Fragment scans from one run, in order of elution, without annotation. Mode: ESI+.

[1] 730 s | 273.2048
111.1364 25
129.0486 55
143.0695 741
161.0565 999
228.1516 23
230.2862 30
241.1589 180
245.1736 23
255.2667 36

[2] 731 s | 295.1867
183.0636 797
221.1872 39
222.9713 30
232.8940 999
250.2887 54
251.1244 68
252.1463 32
253.7729 42
263.2095 157
264.2175 82
265.1209 119
267.2018 62
277.2721 355
280.2818 57

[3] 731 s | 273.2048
111.1290 43
129.0938 71
143.0616 725
161.0453 999
215.1805 25
228.2673 36
230.1790 23
241.1613 145
243.1768 24

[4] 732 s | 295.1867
183.0602 657
232.9587 999
233.9624 52
237.2392 45
249.2522 56
250.2162 72
251.1381 92
252.1554 35
254.2769 48
262.2966 39
263.2822 136
265.1494 68
267.1754 33
280.2568 52

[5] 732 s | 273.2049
111.1095 32
129.0378 65
143.0967 725
161.0710 999
228.1330 26
229.1042 24
230.1724 26
241.1439 174

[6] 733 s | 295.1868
183.0633 689
218.9445 41
222.9872 27
232.8625 999
234.0000 52
238.2817 43
250.2533 39
251.0712 86
252.2693 29
263.3210 181
264.2527 76
265.1083 114
267.2747 50
277.3261 260

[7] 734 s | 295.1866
183.0366 627
218.9685 80
222.9832 45
232.8908 999
233.9845 75
251.0230 111
252.2352 48
263.2876 153
264.2092 58
265.0777 153
266.2141 32
277.2777 200
278.2793 50
280.2547 42

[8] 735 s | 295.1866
183.0465 500
218.9174 43
232.8890 999
233.9380 51
237.2182 35
250.2036 62
251.0644 87
253.2581 39
263.2501 143
264.1841 77
265.1352 133
266.1810 32
267.0540 36
277.2980 219

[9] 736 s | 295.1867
183.0775 452
218.9132 48
232.8945 999
234.0933 55
237.1669 50
238.2696 35
251.1355 66
252.2329 66
263.2393 160
264.3051 62
265.2026 120
277.2633 220
279.3195 39
286.9192 29

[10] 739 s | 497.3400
185.1378 44
478.6761 999
479.5775 613

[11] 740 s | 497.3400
185.0470 132
258.1353 28
479.3843 999
480.0308 39

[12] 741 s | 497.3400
185.1001 117
258.1936 27
479.3863 999
480.0435 43

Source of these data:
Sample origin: Homo sapiens
Mass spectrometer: LTQ Orbitrap Velos (Thermo Scientific)
Study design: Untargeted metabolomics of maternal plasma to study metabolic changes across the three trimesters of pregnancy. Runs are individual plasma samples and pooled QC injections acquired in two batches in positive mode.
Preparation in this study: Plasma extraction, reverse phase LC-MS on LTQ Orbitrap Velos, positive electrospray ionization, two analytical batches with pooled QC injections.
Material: maternal plasma
Dataset: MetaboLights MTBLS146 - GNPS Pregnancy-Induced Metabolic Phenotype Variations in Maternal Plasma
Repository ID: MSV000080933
